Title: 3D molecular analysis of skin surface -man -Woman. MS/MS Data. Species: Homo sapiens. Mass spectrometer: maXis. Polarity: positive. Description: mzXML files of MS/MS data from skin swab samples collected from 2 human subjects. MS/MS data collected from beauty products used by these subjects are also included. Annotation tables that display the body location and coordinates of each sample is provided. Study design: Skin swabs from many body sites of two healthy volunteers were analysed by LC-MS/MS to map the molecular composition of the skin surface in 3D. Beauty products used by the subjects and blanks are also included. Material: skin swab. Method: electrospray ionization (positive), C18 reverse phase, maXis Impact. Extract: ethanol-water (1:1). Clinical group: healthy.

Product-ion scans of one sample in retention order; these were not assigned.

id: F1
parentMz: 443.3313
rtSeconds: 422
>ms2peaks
118.933 | 7
133.089 | 6
158.861 | 7
177.008 | 8
201.157 | 5
205.159 | 7
206.922 | 6
213.178 | 10
219.097 | 7
255.201 | 5
255.236 | 7
265.839 | 6
286.186 | 7
293.164 | 9
295.171 | 8
295.219 | 8
313.303 | 6
318.354 | 7
340.750 | 7
362.914 | 11
363.156 | 5
370.689 | 7
383.176 | 9
383.315 | 7
385.185 | 7
388.866 | 6
390.764 | 8
399.331 | 5
401.159 | 7
422.228 | 5
440.350 | 8
441.260 | 13
443.335 | 100

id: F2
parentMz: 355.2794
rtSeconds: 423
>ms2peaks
98.980 | 12
112.121 | 13
113.081 | 14
123.008 | 8
135.006 | 14
144.933 | 8
147.083 | 8
147.919 | 10
165.159 | 11
187.049 | 4
219.976 | 5
239.155 | 12
245.222 | 12
253.871 | 12
263.231 | 10
283.922 | 9
295.291 | 12
309.325 | 7
310.351 | 8
313.318 | 13
329.182 | 8
331.303 | 26
333.293 | 9
336.940 | 8
340.368 | 13
345.816 | 9
353.190 | 10
353.302 | 10
355.279 | 100

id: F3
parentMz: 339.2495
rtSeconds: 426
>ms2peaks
97.075 | 17
100.968 | 15
123.046 | 22
168.030 | 7
199.030 | 19
214.019 | 21
215.080 | 6
223.101 | 19
227.057 | 11
245.104 | 17
263.202 | 19
280.175 | 16
293.219 | 18
296.297 | 15
298.167 | 21
301.237 | 16
321.233 | 14
337.105 | 18
339.248 | 100

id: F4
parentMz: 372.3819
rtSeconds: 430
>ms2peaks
99.075 | 13
147.114 | 12
209.227 | 14
215.164 | 20
229.851 | 17
236.130 | 16
249.149 | 14
279.164 | 16
281.259 | 20
324.263 | 15
325.165 | 18
333.155 | 20
336.360 | 13
339.216 | 18
354.368 | 90
355.082 | 15
355.365 | 34
355.427 | 19
369.353 | 8
370.299 | 6
372.384 | 100

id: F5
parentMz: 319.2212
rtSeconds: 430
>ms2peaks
80.891 | 18
157.103 | 13
257.017 | 11
279.267 | 12
286.844 | 5
298.208 | 11
313.874 | 7
317.119 | 16
317.206 | 32
319.220 | 100

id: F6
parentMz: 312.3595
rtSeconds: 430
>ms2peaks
121.102 | 13
129.054 | 11
156.203 | 9
158.107 | 14
181.157 | 12
227.246 | 11
241.114 | 10
247.021 | 11
251.085 | 10
253.180 | 14
267.178 | 15
286.823 | 12
294.283 | 9
297.223 | 11
312.363 | 100

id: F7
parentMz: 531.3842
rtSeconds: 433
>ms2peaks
111.118 | 4
133.088 | 5
146.093 | 5
155.098 | 6
171.111 | 5
197.046 | 4
225.118 | 6
231.066 | 4
233.109 | 4
237.055 | 5
275.207 | 5
285.178 | 5
287.201 | 4
321.222 | 5
325.262 | 5
330.216 | 4
356.200 | 4
372.266 | 5
387.262 | 6
398.262 | 4
398.354 | 5
402.851 | 4
420.255 | 5
440.179 | 6
461.274 | 5
464.768 | 5
510.271 | 5
513.334 | 4
528.421 | 4
528.893 | 4
529.236 | 5
529.344 | 6
531.386 | 100

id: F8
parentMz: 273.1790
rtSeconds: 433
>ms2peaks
103.075 | 10
109.026 | 13
211.210 | 4
212.207 | 12
213.211 | 13
228.781 | 8
229.213 | 21
230.219 | 89
231.227 | 10
232.851 | 8
233.027 | 10
247.227 | 12
249.240 | 10
255.087 | 12
271.082 | 10
271.125 | 6
273.180 | 100

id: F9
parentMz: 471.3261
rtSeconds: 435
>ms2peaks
107.079 | 19
141.066 | 33
174.023 | 27
199.051 | 20
239.146 | 22
253.199 | 23
257.036 | 27
257.243 | 31
267.152 | 22
268.171 | 29
274.096 | 21
301.022 | 31
307.308 | 27
311.281 | 26
325.154 | 24
333.239 | 22
344.227 | 29
352.234 | 24
357.189 | 23
359.053 | 25
405.363 | 31
411.137 | 36
413.279 | 22
413.344 | 22
428.217 | 34
429.229 | 19
432.352 | 25
444.226 | 22
453.794 | 22
456.342 | 20
468.443 | 52
469.303 | 27
469.339 | 21
469.412 | 22
469.815 | 29
471.327 | 100

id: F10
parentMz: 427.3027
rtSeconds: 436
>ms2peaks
116.072 | 44
139.075 | 16
139.108 | 63
148.040 | 21
155.106 | 28
273.882 | 63
283.201 | 53
307.259 | 32
311.232 | 37
311.295 | 94
365.211 | 32
365.264 | 48
381.313 | 35
385.158 | 49
395.332 | 28
401.262 | 44
404.210 | 31
407.309 | 23
409.287 | 33
422.727 | 67
425.297 | 54
425.353 | 48
427.301 | 100

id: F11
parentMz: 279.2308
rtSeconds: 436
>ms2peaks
109.102 | 70
121.098 | 54
133.105 | 88
137.092 | 66
147.119 | 68
151.146 | 86
167.107 | 63
177.136 | 100
187.144 | 79
191.102 | 98
191.143 | 50
195.131 | 93
197.155 | 86
216.922 | 73
243.212 | 70
277.185 | 59

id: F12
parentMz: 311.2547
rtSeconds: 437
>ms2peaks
113.128 | 12
115.037 | 10
134.966 | 7
135.045 | 12
137.134 | 8
141.167 | 12
143.027 | 11
147.815 | 12
151.041 | 3
163.149 | 11
181.155 | 10
190.124 | 15
195.090 | 9
213.030 | 11
237.131 | 8
237.174 | 8
249.055 | 8
268.246 | 11
293.208 | 7
307.061 | 13
307.842 | 6
308.118 | 8
308.321 | 7
309.080 | 6
309.131 | 10
309.265 | 12
311.254 | 100

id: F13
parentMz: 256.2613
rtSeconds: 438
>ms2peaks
109.111 | 14
125.094 | 44
149.129 | 22
159.099 | 34
167.208 | 7
189.135 | 30
196.971 | 27
211.027 | 35
256.263 | 100

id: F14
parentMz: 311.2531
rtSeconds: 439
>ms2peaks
79.915 | 39
105.032 | 35
125.123 | 32
137.046 | 41
149.064 | 43
156.067 | 43
183.094 | 31
201.863 | 33
202.192 | 36
207.183 | 15
248.104 | 26
254.086 | 16
269.882 | 18
270.029 | 22
275.267 | 29
276.222 | 28
297.281 | 24
309.134 | 33
309.206 | 26
311.253 | 100

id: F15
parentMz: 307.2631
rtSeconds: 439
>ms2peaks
103.980 | 38
123.112 | 44
135.019 | 38
136.953 | 48
137.125 | 34
149.103 | 47
151.153 | 35
163.144 | 39
165.161 | 28
167.014 | 5
211.210 | 62
223.101 | 35
224.118 | 67
247.024 | 35
248.092 | 18
261.226 | 31
281.035 | 12
285.171 | 46
289.184 | 40
291.201 | 39
292.211 | 35
305.148 | 100
305.309 | 51
307.260 | 79

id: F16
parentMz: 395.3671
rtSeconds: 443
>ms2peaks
119.083 | 16
131.087 | 13
137.902 | 15
143.089 | 14
145.098 | 16
145.130 | 16
149.151 | 14
158.110 | 16
159.123 | 19
159.162 | 15
161.091 | 17
177.130 | 15
185.144 | 26
188.787 | 15
189.162 | 15
218.950 | 19
224.047 | 15
238.030 | 17
238.085 | 18
240.123 | 13
266.084 | 31
272.247 | 20
273.256 | 14
308.171 | 15
315.304 | 15
326.153 | 14
361.709 | 16
363.361 | 13
377.290 | 16
379.310 | 14
383.773 | 14
393.191 | 14
393.225 | 18
393.317 | 20
393.736 | 18
395.367 | 100

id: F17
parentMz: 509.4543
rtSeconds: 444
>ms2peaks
116.066 | 32
122.035 | 20
135.006 | 20
143.104 | 21
157.108 | 30
219.209 | 24
220.212 | 27
227.063 | 32
228.156 | 20
231.163 | 26
237.224 | 100
238.221 | 24
253.182 | 21
254.156 | 26
255.233 | 24
256.239 | 30
268.161 | 21
269.186 | 26
273.098 | 27
289.204 | 23
311.183 | 27
321.108 | 30
341.312 | 20
360.231 | 38
363.240 | 30
366.163 | 30
367.222 | 31
429.303 | 23
429.332 | 32
465.811 | 21
466.336 | 21
467.320 | 26
473.445 | 23
505.651 | 38
507.324 | 24
507.803 | 21

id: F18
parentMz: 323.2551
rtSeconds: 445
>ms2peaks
105.072 | 30
193.210 | 13
212.162 | 36
220.865 | 35
280.305 | 6
281.182 | 28
282.147 | 27
282.800 | 39
283.258 | 31
293.171 | 33
295.883 | 35
303.258 | 26
305.226 | 40
321.119 | 33
321.236 | 100
323.253 | 35

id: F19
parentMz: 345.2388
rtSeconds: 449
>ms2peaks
97.898 | 6
105.042 | 4
105.070 | 5
157.120 | 7
171.046 | 8
194.870 | 6
238.227 | 9
240.237 | 5
251.928 | 5
256.277 | 6
274.182 | 5
277.066 | 7
283.279 | 12
287.191 | 6
288.971 | 7
299.154 | 7
299.771 | 7
302.738 | 1
305.240 | 8
313.138 | 6
335.076 | 3
340.100 | 3
343.732 | 3
345.239 | 100

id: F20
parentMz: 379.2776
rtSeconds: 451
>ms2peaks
107.054 | 14
123.831 | 29
170.937 | 33
173.127 | 21
175.146 | 36
203.075 | 28
203.174 | 29
231.047 | 18
232.074 | 22
242.875 | 26
245.041 | 19
250.088 | 46
284.116 | 23
289.241 | 31
289.268 | 30
309.167 | 26
317.165 | 29
321.236 | 36
348.334 | 35
376.323 | 35
377.284 | 27
377.309 | 21
379.278 | 100

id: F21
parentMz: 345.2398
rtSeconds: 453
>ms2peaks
103.982 | 1
106.009 | 7
123.119 | 11
136.074 | 9
139.143 | 10
143.187 | 10
151.095 | 15
153.896 | 12
174.073 | 10
179.090 | 10
191.083 | 8
194.093 | 17
195.112 | 3
235.085 | 12
245.219 | 10
251.230 | 10
266.255 | 10
272.263 | 11
274.702 | 11
274.738 | 5
280.715 | 9
283.282 | 12
287.170 | 8
298.824 | 11
299.199 | 10
300.197 | 7
301.240 | 11
304.260 | 6
307.137 | 13
327.177 | 9
327.303 | 7
328.651 | 3
343.168 | 4
345.239 | 100

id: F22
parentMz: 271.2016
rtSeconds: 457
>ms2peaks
123.114 | 42
134.994 | 62
158.984 | 67
176.929 | 55
178.970 | 47
182.177 | 62
198.103 | 41
215.085 | 55
251.233 | 59
255.214 | 23
271.205 | 100

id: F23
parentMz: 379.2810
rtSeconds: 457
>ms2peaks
100.080 | 35
135.001 | 36
141.899 | 16
155.992 | 33
201.002 | 16
209.184 | 20
215.033 | 25
291.252 | 30
292.129 | 46
295.116 | 32
295.202 | 38
311.197 | 27
337.168 | 38
337.192 | 27
337.258 | 26
361.754 | 28
363.285 | 24
369.192 | 26
377.210 | 36
377.452 | 11
379.281 | 100

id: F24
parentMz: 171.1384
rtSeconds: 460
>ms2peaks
110.975 | 39
128.067 | 84
151.114 | 84
171.137 | 100

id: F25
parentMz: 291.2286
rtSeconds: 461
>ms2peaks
140.101 | 13
160.135 | 100
160.922 | 4
233.015 | 15
247.161 | 17
251.126 | 19
253.129 | 13
271.194 | 21
273.200 | 18
289.116 | 15

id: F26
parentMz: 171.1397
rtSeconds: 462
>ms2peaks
99.042 | 16
126.136 | 100
133.102 | 73
155.106 | 93
171.138 | 82

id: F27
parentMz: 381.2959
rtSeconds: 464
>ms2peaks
115.052 | 20
115.099 | 18
173.072 | 22
215.054 | 22
227.093 | 17
241.175 | 12
242.125 | 2
243.095 | 18
249.149 | 10
270.323 | 10
272.067 | 15
281.262 | 22
297.195 | 26
304.298 | 19
315.290 | 21
317.155 | 15
321.137 | 16
323.255 | 10
325.194 | 20
327.174 | 17
329.226 | 16
333.388 | 3
335.109 | 14
335.145 | 16
335.189 | 16
336.393 | 7
339.154 | 14
341.191 | 21
344.257 | 9
351.248 | 14
359.215 | 12
370.712 | 16
379.274 | 10
379.300 | 21
379.341 | 14
381.294 | 100

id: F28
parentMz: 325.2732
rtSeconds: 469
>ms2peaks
121.104 | 32
139.115 | 27
141.094 | 41
141.139 | 37
153.129 | 83
155.106 | 33
163.116 | 32
167.105 | 37
183.141 | 39
199.186 | 50
227.840 | 33
233.158 | 33
233.231 | 33
243.235 | 25
246.230 | 15
246.726 | 13
261.213 | 28
261.976 | 40
263.230 | 37
268.298 | 14
279.228 | 100
280.234 | 67
280.942 | 30
285.282 | 37
299.130 | 35
301.720 | 25
323.140 | 31
325.272 | 34

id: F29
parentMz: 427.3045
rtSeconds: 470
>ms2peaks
95.089 | 13
147.117 | 15
159.117 | 15
187.025 | 11
189.132 | 14
221.152 | 14
235.171 | 13
236.246 | 9
244.142 | 17
275.234 | 7
280.142 | 10
311.302 | 10
315.230 | 12
317.247 | 12
325.251 | 13
343.253 | 12
359.038 | 10
359.302 | 13
363.160 | 9
364.238 | 7
383.258 | 8
385.166 | 15
408.281 | 8
411.347 | 24
415.690 | 6
421.218 | 15
424.304 | 14
424.714 | 15
425.288 | 33
425.329 | 25
425.382 | 12
427.304 | 100

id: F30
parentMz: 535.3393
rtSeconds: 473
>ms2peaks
101.880 | 26
173.135 | 18
191.110 | 16
211.100 | 16
227.177 | 16
231.211 | 14
235.162 | 21
262.169 | 15
267.171 | 16
281.903 | 21
296.222 | 20
299.299 | 19
301.195 | 16
327.145 | 17
328.255 | 17
335.138 | 14
337.368 | 14
369.196 | 14
393.045 | 13
405.279 | 14
421.708 | 13
437.336 | 14
466.344 | 16
467.359 | 19
469.318 | 18
495.362 | 18
496.213 | 14
502.506 | 21
513.067 | 18
516.865 | 16
520.506 | 29
521.517 | 14
532.388 | 14
533.347 | 14
533.417 | 22
535.341 | 100

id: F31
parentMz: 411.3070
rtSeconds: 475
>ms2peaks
107.970 | 21
159.119 | 11
165.100 | 14
171.119 | 14
173.098 | 16
176.014 | 15
193.121 | 10
203.177 | 12
207.191 | 9
219.209 | 13
243.940 | 12
277.195 | 15
285.134 | 16
301.219 | 12
329.207 | 13
369.246 | 12
370.214 | 15
372.215 | 12
378.357 | 11
392.181 | 7
392.480 | 4
393.198 | 9
393.368 | 13
394.308 | 13
394.427 | 16
396.881 | 19
409.201 | 14
409.263 | 15
409.277 | 11
409.372 | 8
411.311 | 100

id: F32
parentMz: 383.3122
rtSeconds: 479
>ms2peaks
91.902 | 4
107.888 | 4
124.989 | 3
143.030 | 3
157.914 | 3
177.021 | 4
185.008 | 3
195.056 | 5
197.874 | 3
198.182 | 6
210.259 | 4
214.167 | 3
216.094 | 3
234.881 | 4
243.123 | 4
265.249 | 5
268.256 | 3
295.178 | 4
321.308 | 3
322.329 | 5
337.291 | 5
338.344 | 13
339.154 | 3
339.209 | 4
339.341 | 4
339.381 | 5
346.253 | 3
381.185 | 4
381.303 | 6
383.312 | 100

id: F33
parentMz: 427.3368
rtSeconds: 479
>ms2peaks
133.100 | 10
143.082 | 8
147.123 | 13
153.092 | 10
167.118 | 10
177.162 | 7
191.190 | 13
256.184 | 10
289.228 | 9
292.180 | 11
295.267 | 11
297.260 | 8
299.254 | 8
317.094 | 15
317.183 | 6
343.168 | 7
357.324 | 6
359.298 | 6
367.317 | 10
367.344 | 27
381.309 | 9
393.348 | 6
408.418 | 8
411.352 | 13
420.516 | 8
423.943 | 8
425.252 | 9
425.283 | 10
425.293 | 11
425.305 | 17
425.345 | 8
425.395 | 9
427.341 | 100

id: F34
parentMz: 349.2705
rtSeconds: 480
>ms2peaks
133.031 | 7
185.157 | 11
187.065 | 8
238.257 | 10
250.996 | 7
263.095 | 12
278.754 | 8
306.252 | 8
331.135 | 7
347.175 | 8
347.255 | 28
347.725 | 5
349.269 | 100

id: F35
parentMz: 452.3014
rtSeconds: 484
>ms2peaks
122.059 | 57
124.896 | 81
139.069 | 55
149.006 | 72
174.026 | 65
185.016 | 49
187.009 | 51
201.123 | 54
214.150 | 74
233.046 | 52
294.676 | 70
312.230 | 55
313.205 | 48
315.007 | 61
316.932 | 54
325.169 | 58
333.188 | 67
351.144 | 72
355.255 | 55
375.340 | 54
381.296 | 51
383.192 | 48
383.305 | 62
385.233 | 61
386.210 | 49
409.231 | 57
413.231 | 65
418.849 | 51
427.224 | 52
432.311 | 58
435.353 | 74
437.299 | 62
441.805 | 58
449.105 | 57
449.311 | 58
452.304 | 100

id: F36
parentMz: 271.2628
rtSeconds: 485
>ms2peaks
95.086 | 40
101.058 | 46
103.077 | 34
104.950 | 31
108.992 | 30
109.084 | 44
111.080 | 43
111.120 | 39
112.108 | 45
114.956 | 36
115.965 | 38
121.102 | 49
123.121 | 47
131.115 | 43
135.114 | 41
139.116 | 100
143.113 | 46
143.979 | 39
149.132 | 38
154.129 | 46
167.149 | 43
167.800 | 5
187.167 | 40
190.012 | 22
191.989 | 43
210.121 | 5
213.126 | 24
219.212 | 34
225.040 | 41
227.204 | 21
230.096 | 35
251.252 | 46

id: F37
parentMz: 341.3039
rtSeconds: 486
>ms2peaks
106.023 | 12
112.014 | 5
121.102 | 34
139.125 | 44
145.029 | 13
197.102 | 34
217.759 | 5
219.961 | 53
251.161 | 45
261.896 | 46
269.254 | 49
293.239 | 43
298.322 | 53
299.254 | 54
300.140 | 24
339.191 | 38
339.285 | 64
339.341 | 34
341.303 | 100

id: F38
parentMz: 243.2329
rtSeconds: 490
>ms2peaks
74.928 | 26
109.105 | 27
156.950 | 29
159.140 | 21
165.020 | 35
179.178 | 22
183.096 | 26
215.199 | 100
215.924 | 12
216.203 | 27
227.120 | 26
233.205 | 26
235.824 | 10
241.070 | 28
241.170 | 27
243.236 | 55

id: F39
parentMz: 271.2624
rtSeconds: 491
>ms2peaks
117.091 | 35
119.093 | 23
135.853 | 42
146.006 | 4
160.206 | 40
163.149 | 25
171.077 | 32
173.148 | 28
191.179 | 36
213.187 | 29
214.919 | 9
215.196 | 37
253.253 | 38
271.264 | 100

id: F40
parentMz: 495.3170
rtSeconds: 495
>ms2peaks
76.024 | 26
95.056 | 25
135.006 | 23
137.072 | 21
151.080 | 30
161.096 | 31
175.110 | 37
243.747 | 26
261.210 | 32
268.849 | 21
299.340 | 24
304.868 | 25
311.285 | 29
343.220 | 29
363.179 | 28
381.332 | 22
398.421 | 34
401.299 | 22
408.853 | 35
409.445 | 22
410.936 | 22
423.300 | 22
427.108 | 29
440.726 | 28
447.277 | 26
451.250 | 26
453.335 | 98
454.335 | 38
455.335 | 22
456.291 | 21
457.371 | 26
479.322 | 27
492.792 | 23
493.234 | 21
493.349 | 100
493.542 | 21
